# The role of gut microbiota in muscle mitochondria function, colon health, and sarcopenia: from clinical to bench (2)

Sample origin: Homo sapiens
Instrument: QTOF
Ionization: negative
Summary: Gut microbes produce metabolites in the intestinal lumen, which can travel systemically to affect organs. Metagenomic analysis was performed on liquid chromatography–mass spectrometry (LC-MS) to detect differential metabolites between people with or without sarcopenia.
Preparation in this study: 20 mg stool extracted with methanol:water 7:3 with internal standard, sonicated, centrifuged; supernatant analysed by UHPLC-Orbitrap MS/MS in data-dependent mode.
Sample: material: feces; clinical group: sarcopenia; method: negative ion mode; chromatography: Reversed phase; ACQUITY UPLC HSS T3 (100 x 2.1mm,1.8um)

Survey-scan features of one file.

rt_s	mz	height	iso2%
545	429.296	5.2e2	-
546	313.144	3.7e2	-
546	786.838	2.4e2	-
547	479.172	1.1e3	-
547	466.294	5.9e2	-
547	424.233	5.0e2	-
547	376.139	4.5e2	-
547	335.258	4.2e2	-
547	464.223	3.9e2	-
548	375.289	1.4e3	-
549	539.338	4.6e2	-
550	768.861	3.8e2	-
551	141.017	9.2e2	-
551	218.876	3.4e2	-
552	160.936	4.4e2	-
552	612.892	2.6e2	-
552	138.019	2.4e2	-
555	269.211	9.7e2	-
556	313.237	6.1e2	-
556	333.219	5.3e2	-
556	768.861	3.8e2	-
556	556.344	2.5e2	-
556	847.643	4.6e2	-
556	471.276	4.1e2	-
556	433.247	4.1e2	-
557	460.266	7.7e2	-
557	435.310	6.7e2	-
557	457.292	5.6e2	-
557	82.954	3.5e2	-
557	549.287	4.9e2	-
557	406.262	3.4e2	-
560	285.243	5.4e2	-
560	245.895	5.1e2	-
560	544.315	3.9e2	-
561	247.169	7.3e2	-
561	626.273	4.1e2	-
561	571.334	7.9e2	-
561	568.360	6.6e2	-
562	375.217	1.3e3	-
562	241.793	2.6e2	-
563	255.196	2.7e2	-
563	500.912	3.0e2	-
564	197.907	2.8e2	-
565	239.067	2.3e2	-
566	201.024	3.7e2	-
567	983.989	3.5e2	-
567	199.170	3.1e2	-
567	243.196	1.1e3	-
568	377.232	3.3e2	-
569	213.186	1.0e3	-
569	226.978	2.7e2	-
570	160.936	2.9e2	-
573	201.906	5.1e2	-
574	227.201	2.7e2	-
574	101.002	3.7e2	-
576	205.159	1.5e3	-
576	201.802	2.5e2	-
577	253.793	4.5e2	-
577	295.227	4.3e2	-
577	297.243	4.1e2	-
578	227.201	4.7e2	-
578	635.231	4.7e2	-
578	199.850	3.2e2	-
579	620.285	8.7e2	-
579	255.791	3.7e2	-
580	160.936	3.0e2	-
581	612.892	2.8e2	-
584	433.247	7.1e2	-
584	515.207	4.6e2	-
584	460.266	1.6e3	-
585	216.854	1.4e3	-
585	773.567	1.3e3	-
585	463.180	5.6e2	-
585	217.853	4.9e2	-
585	973.416	4.6e2	-
585	212.911	5.3e2	-
585	162.914	3.6e2	-
586	560.191	4.7e2	-
587	236.816	3.3e2	-
588	980.011	3.2e2	-
588	201.906	3.8e2	-
589	983.988	3.2e2	-
590	461.162	5.6e2	-
590	439.175	4.7e2	-
591	397.188	1.2e3	-
591	97.931	7.7e2	-
591	484.160	6.0e2	-
591	599.523	5.8e2	-
591	82.954	3.9e2	-
591	243.900	2.7e2	-
591	162.914	4.2e2	-
591	359.216	3.7e2	-
592	357.216	1.1e3	-
592	462.096	5.9e2	-
592	460.099	4.8e2	-
592	236.817	2.8e2	-
593	381.260	9.2e2	-
594	435.233	4.0e2	-
595	323.235	3.1e2	-
595	375.289	5.4e2	-
595	347.279	3.8e2	-
595	359.221	3.7e2	-
596	409.251	5.1e2	-
597	155.865	1.1e3	-
597	199.850	2.7e2	-
597	153.868	1.3e3	-
597	255.791	5.3e2	-
597	141.016	3.1e2	-
598	101.002	3.0e2	-
599	389.268	3.6e2	-
600	227.201	5.7e2	-
601	201.906	5.5e2	-
601	59.015	3.1e2	-
601	297.153	4.7e2	-
601	256.846	3.4e2	-
601	461.162	3.0e2	-
602	980.011	3.8e2	-
602	257.211	7.7e2	-
602	265.147	6.6e2	-
602	236.816	3.0e2	-
602	612.893	3.0e2	-
604	158.916	2.9e2	-
604	355.201	5.1e2	-
604	383.223	3.3e2	-
605	379.245	8.1e2	-
605	433.216	3.2e2	-
605	162.914	2.8e2	-
605	617.473	4.4e2	-
606	382.220	1.5e3	-
606	595.491	5.6e2	-
606	397.166	4.5e2	-
606	138.890	3.6e2	-
607	213.186	9.1e2	-
608	103.977	9.2e2	-
608	197.962	4.7e2	-
608	359.221	6.3e2	-
609	271.227	1.0e3	-
610	786.838	2.6e2	-
614	236.817	3.1e2	-
615	253.793	8.7e2	-
616	495.277	3.9e2	-
617	255.790	7.1e2	-
617	101.925	3.7e2	-
618	275.201	6.6e2	-
623	297.242	9.0e2	-
623	101.925	4.0e2	-
623	403.283	5.3e2	-
624	59.014	3.8e2	-
624	249.963	3.4e2	-
624	138.890	2.8e2	-
625	315.232	6.7e2	-
625	786.839	2.6e2	-
625	174.967	3.5e2	-
628	212.910	4.8e2	-
630	217.854	3.0e2	-
630	277.216	7.2e2	-
630	197.962	3.9e2	-
631	138.890	3.4e2	-
634	543.461	1.0e3	-
634	225.221	8.4e2	-
634	371.152	8.4e2	-
634	356.204	4.6e2	-
635	955.967	4.5e2	-
639	101.925	3.4e2	-
640	160.939	2.8e2	-
644	786.838	3.0e2	-
645	268.953	9.4e2	-
646	469.911	2.6e2	-
647	599.365	3.9e2	-
649	249.963	4.0e2	-
650	311.168	9.1e2	-
651	174.967	4.0e2	-
652	983.989	3.9e2	-
654	514.891	1.0e3	-
657	199.850	6.4e2	-
657	455.351	6.0e2	-
658	241.216	1.2e3	-
659	114.990	2.5e2	-
661	364.938	6.8e2	-
662	101.925	3.7e2	-
662	114.949	1.6e3	-
662	365.245	8.6e2	-
662	156.944	7.4e2	-
663	258.863	6.3e2	-
663	138.890	5.4e2	-
663	391.261	4.9e2	-
663	84.939	4.0e2	-
663	178.843	3.2e2	-
663	486.120	4.3e2	-
664	768.861	3.8e2	-
664	386.195	1.2e3	-
665	113.926	5.8e2	-
665	786.839	2.9e2	-
665	162.914	7.3e2	-
665	159.919	3.9e2	-
666	241.216	8.5e2	-
668	204.970	5.7e2	-
668	1036.991	6.8e2	-
669	114.990	3.3e2	-
671	363.941	9.1e2	-
673	253.793	4.0e2	-
673	155.865	3.5e2	-
674	153.868	4.9e2	-
674	500.912	5.2e2	-
675	499.915	6.2e2	-
676	362.236	4.5e2	-
676	255.791	3.6e2	-
676	469.911	2.8e2	-
678	113.926	2.9e2	-
678	114.989	3.6e2	-
681	612.893	4.3e2	-
681	146.966	3.4e2	-
681	97.932	2.7e2	-
682	465.303	1.4e3	-
683	325.183	1.0e3	-
684	466.306	5.0e2	-
684	339.199	4.8e2	-
685	79.958	3.1e2	-
687	431.311	4.1e2	-
687	786.839	3.3e2	-
690	162.914	4.0e2	-
691	132.900	1.5e3	-
691	86.954	4.0e2	-
692	138.890	3.5e2	-
692	97.931	5.7e2	-
693	284.931	6.7e2	-
693	199.851	5.5e2	-
693	488.136	3.3e2	-
693	118.927	1.4e3	-
693	156.944	1.2e3	-
693	709.443	1.1e3	-
693	353.162	1.0e3	-
693	217.854	8.6e2	-
693	455.081	7.1e2	-
693	340.866	6.9e2	-
693	84.939	6.7e2	-
693	441.157	6.3e2	-
693	339.199	3.7e2	-
693	457.131	3.3e2	-
694	537.084	4.6e2	-
695	162.914	4.9e2	-
695	115.950	3.0e2	-
697	469.911	2.6e2	-
699	650.865	5.8e2	-
699	79.958	3.9e2	-
699	529.866	6.3e2	-
699	390.267	2.9e2	-
700	197.962	3.3e2	-
701	137.892	1.3e3	-
701	258.863	5.1e2	-
701	162.913	4.1e2	-
702	216.854	8.0e2	-
702	243.916	3.3e2	-
703	770.861	4.7e2	-
703	84.939	3.8e2	-
703	656.881	3.0e2	-
703	340.866	3.9e2	-
704	97.931	4.0e2	-
705	138.890	3.7e2	-
705	113.925	3.4e2	-
706	249.963	4.7e2	-
706	628.870	2.5e2	-
707	60.988	5.3e2	-
707	369.242	6.1e2	-
708	393.892	1.3e3	-
711	110.984	1.0e3	-
711	226.977	7.3e2	-
712	174.967	4.0e2	-
713	520.908	9.8e2	-
713	282.251	5.5e2	-
715	114.990	4.1e2	-
715	466.305	3.0e2	-
716	634.888	6.7e2	-
717	983.989	2.8e2	-
722	113.989	1.6e3	-
723	466.306	4.4e2	-
723	612.893	3.5e2	-
724	325.183	2.5e2	-
724	201.906	1.1e3	-
724	103.977	1.0e3	-
724	390.228	9.4e2	-
724	197.963	9.3e2	-
724	156.944	7.8e2	-
724	119.947	7.3e2	-
724	485.280	4.0e2	-
725	282.251	1.5e3	-
725	366.224	7.4e2	-
725	97.932	6.4e2	-
725	79.958	5.3e2	-
726	445.253	1.4e3	-
726	101.002	1.2e3	-
726	527.255	9.9e2	-
726	467.277	2.7e2	-
726	320.996	1.1e3	-
726	351.251	9.1e2	-
726	181.072	3.9e2	-
727	138.019	5.5e2	-
727	381.007	1.1e3	-
728	365.030	8.4e2	-
728	201.957	7.6e2	-
728	441.016	1.4e3	-
728	397.007	7.7e2	-
728	439.236	5.2e2	-
729	157.035	1.3e3	-
729	346.011	1.1e3	-
729	599.005	9.4e2	-
729	756.992	6.7e2	-
729	176.985	6.3e2	-
729	616.980	5.0e2	-
729	254.997	4.7e2	-
729	674.990	1.2e3	-
729	361.988	7.8e2	-
729	832.979	4.9e2	-
729	634.949	4.9e2	-
729	202.987	4.0e2	-
729	412.985	3.9e2	-
729	676.988	3.7e2	-
729	774.968	3.4e2	-
730	772.970	1.4e3	-
730	536.973	1.2e3	-
730	156.982	9.8e2	-
730	379.961	8.7e2	-
730	129.024	6.5e2	-
730	694.959	6.3e2	-
730	177.958	4.2e2	-
730	696.982	4.1e2	-
730	792.939	4.1e2	-
730	476.963	3.6e2	-
730	708.941	1.2e3	-
730	848.957	1.1e3	-
730	632.955	8.9e2	-
730	377.966	8.9e2	-
730	790.942	8.3e2	-
730	554.945	5.9e2	-
730	710.937	5.8e2	-
730	570.920	4.6e2	-
730	866.929	4.4e2	-
731	474.966	1.0e3	-
731	368.922	9.4e2	-
731	174.992	8.5e2	-
731	238.969	7.2e2	-
731	334.975	6.8e2	-
731	414.928	6.3e2	-
731	428.963	5.4e2	-
731	386.892	5.2e2	-
731	131.973	5.2e2	-
731	770.862	3.4e2	-
731	510.905	3.3e2	-
731	210.930	1.5e3	-
731	175.963	7.5e2	-
731	396.957	5.8e2	-
731	388.888	5.6e2	-
731	568.925	5.0e2	-
731	650.928	3.8e2	-
731	395.939	3.3e2	-
731	389.967	3.2e2	-
732	237.950	1.1e3	-
732	270.974	9.9e2	-
732	413.911	7.0e2	-
732	221.024	3.7e2	-
732	652.923	3.0e2	-
732	370.918	6.1e2	-
732	316.978	3.9e2	-
732	214.924	2.6e2	-
733	176.986	8.1e2	-
733	263.035	4.0e2	-
733	204.000	8.6e2	-
733	352.941	5.2e2	-
733	415.907	4.6e2	-
733	434.918	2.8e2	-
734	381.957	5.3e2	-
734	372.885	4.9e2	-
734	346.011	5.0e2	-
735	212.927	9.0e2	-
735	212.902	6.3e2	-
735	231.978	4.4e2	-
736	370.889	4.4e2	-
736	194.881	4.0e2	-
736	352.917	1.0e3	-
736	101.002	3.5e2	-
737	213.906	5.7e2	-
737	214.896	5.5e2	-
737	350.947	5.2e2	-
737	188.882	5.1e2	-
737	242.920	3.0e2	-
737	61.989	1.1e3	-
737	276.930	6.5e2	-
737	103.977	5.7e2	-
737	129.870	5.3e2	-
737	274.917	5.3e2	-
737	215.901	3.8e2	-
738	254.949	1.0e3	-
738	150.938	5.0e2	-
738	146.966	1.2e3	-
738	240.924	8.3e2	-
738	178.951	5.6e2	-
739	186.886	5.4e2	-
739	206.975	4.3e2	-
739	148.968	6.0e2	-
739	218.876	4.9e2	-
